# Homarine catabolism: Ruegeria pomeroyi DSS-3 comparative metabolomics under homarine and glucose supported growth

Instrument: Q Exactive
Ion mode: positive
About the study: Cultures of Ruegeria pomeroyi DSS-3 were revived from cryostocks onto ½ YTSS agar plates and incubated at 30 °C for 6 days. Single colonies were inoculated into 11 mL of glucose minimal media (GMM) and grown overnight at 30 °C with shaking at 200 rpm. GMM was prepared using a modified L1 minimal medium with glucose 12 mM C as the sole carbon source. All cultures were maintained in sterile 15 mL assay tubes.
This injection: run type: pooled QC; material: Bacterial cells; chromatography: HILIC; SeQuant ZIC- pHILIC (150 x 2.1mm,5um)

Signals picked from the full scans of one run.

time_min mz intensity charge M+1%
1.33 436.2177 1.1e6 1 23
1.33 123.0999 3.1e5 - -
1.33 470.3331 2.9e5 1 34
1.33 424.2901 2.6e5 1 32
1.35 501.3823 5.2e5 - -
1.36 396.2954 1.9e6 - -
1.38 440.3217 1.4e6 1 25
1.38 243.1828 4.4e5 - -
1.38 588.2862 3.3e5 - -
1.38 410.1655 2.6e5 - -
1.39 392.1912 1.1e7 1 18
1.39 514.2858 5.2e6 - -
1.39 452.2490 1.9e6 1 28
1.39 98.0717 4.7e5 - -
1.39 97.0765 3.7e5 - -
1.39 112.0872 3.6e5 - -
1.39 122.0715 3.3e5 - -
1.39 412.2906 3.2e5 1 26
1.39 110.0716 2.6e5 - -
1.39 420.2230 2.3e5 - -
1.41 408.2226 4.2e6 1 19
1.41 364.1964 3.5e6 1 17
1.41 397.2988 4.6e5 - -
1.41 366.2482 4.1e5 1 16
1.42 338.2535 3.5e6 1 16
1.42 442.3375 2.3e6 1 24
1.42 382.2798 1.7e6 1 23
1.42 348.2015 9.4e5 1 17
1.42 380.2642 3.4e5 1 23
1.42 470.2595 2.9e5 - -
1.44 515.2892 1.4e6 1 20
1.44 361.1967 8.0e5 1 17
1.44 433.2184 3.9e5 - -
1.44 368.2632 3.3e5 - -
1.44 343.0998 3.0e5 - -
1.45 92.0374 1.1e6 - -
1.45 338.1444 8.9e5 1 17
1.45 303.1436 7.4e5 1 18
1.45 149.0233 4.8e5 - -
1.49 320.1702 3.5e7 1 15
1.49 324.2015 1.4e6 1 18
1.50 384.2955 2.4e6 1 18
1.50 316.2118 1.9e6 1 18
1.50 338.2171 1.0e6 - -
1.51 322.2222 2.7e5 - -
1.51 530.2801 2.4e5 - -
1.51 308.2429 2.4e5 1 24
1.53 324.2379 1.6e6 1 17
1.53 367.2691 4.5e5 - -
1.53 326.2535 4.5e5 1 16
1.53 60.0452 3.3e5 - -
1.53 290.1596 2.3e5 - -
1.54 336.1650 2.3e5 - -
1.56 338.1808 2.9e6 1 15
1.56 308.1703 2.6e5 - -
1.58 99.0445 1.9e6 1 6
1.58 309.2269 8.0e5 1 14
1.58 287.1487 6.9e5 1 19
1.58 118.0654 4.3e5 - -
1.58 340.2328 2.6e5 - -
1.58 199.1805 2.3e5 - -
1.59 350.2173 2.8e5 1 19
1.61 228.1958 3.1e5 1 18
1.61 327.1414 2.5e5 - -
1.62 322.1860 7.8e5 1 19
1.62 460.2750 2.6e5 - -
1.64 266.1597 4.7e6 1 13
1.64 249.1332 2.5e6 1 14
1.64 294.1545 5.2e5 1 14
1.65 220.1462 4.7e5 1 11
1.65 251.1852 4.3e5 1 17
1.65 230.1750 3.5e5 - -
1.67 163.1328 6.7e5 1 10
1.67 118.0654 4.5e5 - -
1.67 244.1908 3.1e5 1 17
1.70 352.1601 2.5e5 - -
1.71 240.1440 5.0e5 1 10
1.71 223.1176 3.6e5 - -
1.71 195.1227 2.9e5 - -
1.73 432.2804 2.9e5 - -
1.74 171.1492 7.7e5 1 10
1.76 196.1696 2.9e5 1 17
1.79 388.2540 3.2e5 1 21
1.81 99.0921 6.9e5 1 7
1.81 193.1435 2.3e5 - -
1.82 156.1383 4.7e5 1 12
1.85 184.1696 2.1e6 1 12
1.85 284.1703 3.5e5 1 10
1.85 267.1438 2.8e5 - -
1.87 344.2279 3.6e5 1 14
1.93 300.2016 3.2e5 1 13
1.98 272.1855 4.5e5 - -
2.00 98.0717 2.8e5 - -
2.01 239.1490 2.6e5 1 12
2.03 151.0915 2.4e5 - -
2.12 195.1227 1.1e7 1 9
2.12 114.0916 4.3e6 1 6
2.12 102.0918 7.8e5 1 5
2.12 133.0860 2.9e5 - -
2.12 370.1707 2.3e5 1 12
2.12 177.1121 2.3e5 - -
2.14 212.1492 2.1e6 1 9
2.14 130.0864 2.2e5 1 11
2.15 284.1338 3.1e5 - -
2.18 239.1390 7.6e5 - -
2.20 135.0965 3.5e5 1 17
2.21 98.0717 8.8e5 - -
2.21 122.0715 4.7e5 - -
2.21 213.0733 4.5e5 - -
2.21 112.0872 4.1e5 - -
2.21 140.0818 3.8e5 - -
2.21 97.0765 3.2e5 - -
2.21 110.0716 3.1e5 - -
2.21 73.0767 2.6e5 - -
2.21 124.0871 2.5e5 - -
2.21 125.0823 2.4e5 - -
2.23 202.1801 6.0e6 1 12
2.23 284.1703 2.1e6 1 11
2.23 151.0965 1.8e6 1 7
2.23 267.1438 9.8e5 1 12
2.23 168.1231 9.5e5 1 7
2.23 249.1332 3.5e5 - -
2.23 264.1078 2.8e5 - -
2.23 110.0604 2.6e5 1 7
2.25 100.0761 4.6e5 - -
2.25 118.0654 3.7e5 - -
2.25 314.1850 3.6e5 - -
2.25 132.1020 2.6e5 - -
2.31 86.0606 2.5e5 - -
2.50 200.2373 1.3e6 1 14
2.50 60.0452 3.3e5 - -
2.64 118.0654 3.3e5 - -
2.77 123.0555 3.9e5 1 6
2.90 118.0654 3.0e5 - -
3.02 98.0717 8.5e5 - -
3.02 73.0767 3.9e5 - -
3.02 101.0714 3.9e5 - -
3.02 112.0873 3.0e5 - -
3.02 118.0654 3.0e5 - -
3.13 234.0770 8.0e5 - -
3.18 118.0654 3.1e5 - -
3.24 98.0717 1.1e6 - -
3.24 73.0767 7.4e5 - -
3.24 101.0714 6.3e5 - -
3.24 112.0872 3.7e5 - -
3.24 118.0654 3.1e5 - -
3.24 97.0765 3.0e5 - -
3.24 140.0818 2.9e5 - -
3.48 153.0738 9.6e5 1 9
3.51 124.0395 4.9e5 1 8
3.53 171.0843 1.9e6 1 7
3.56 98.0717 5.6e5 - -
3.56 112.0872 3.7e5 - -
3.56 97.0765 3.2e5 - -
3.56 110.0716 2.9e5 - -
3.56 122.0714 2.6e5 - -
3.69 98.0717 7.6e5 - -
3.69 73.0767 5.0e5 - -
3.69 101.0714 4.3e5 - -
3.69 112.0872 2.9e5 - -
3.70 170.0812 1.6e6 - -
3.77 98.0717 1.9e6 - -
3.77 73.0767 1.0e6 - -
3.77 101.0714 1.0e6 - -
3.77 112.0872 6.2e5 - -
3.77 140.0818 4.4e5 - -
3.77 97.0765 4.2e5 - -
3.77 110.0716 2.8e5 - -
3.77 122.0715 2.5e5 - -
3.94 114.0916 2.3e5 - -
4.00 118.0654 3.5e5 - -
4.05 98.0717 1.4e6 - -
4.05 112.0872 7.6e5 - -
4.05 97.0765 6.3e5 - -
4.05 110.0716 4.2e5 - -
4.05 73.0767 3.8e5 - -
4.05 140.0818 3.5e5 - -
4.05 101.0714 3.4e5 - -
4.05 137.0822 3.0e5 - -
4.05 122.0715 2.7e5 - -
4.05 151.0976 2.5e5 - -
4.08 118.0654 3.5e5 - -
4.08 60.0452 2.3e5 - -
4.13 130.1591 4.3e6 1 9
4.13 181.1273 1.8e6 1 10
4.13 164.1009 4.9e5 1 11
4.13 144.1747 3.0e5 1 10
4.13 123.0999 2.9e5 - -
4.42 118.0654 3.7e5 - -
4.48 118.0654 3.9e5 - -
4.53 98.0718 2.0e6 - -
4.53 73.0767 9.7e5 - -
4.53 112.0873 9.7e5 - -
4.53 97.0765 7.7e5 - -
4.53 140.0819 6.9e5 - -
4.53 122.0715 5.7e5 - -
4.53 110.0716 5.4e5 - -
4.53 137.0822 5.0e5 - -
4.53 124.0871 4.5e5 - -
4.53 136.0870 3.7e5 - -
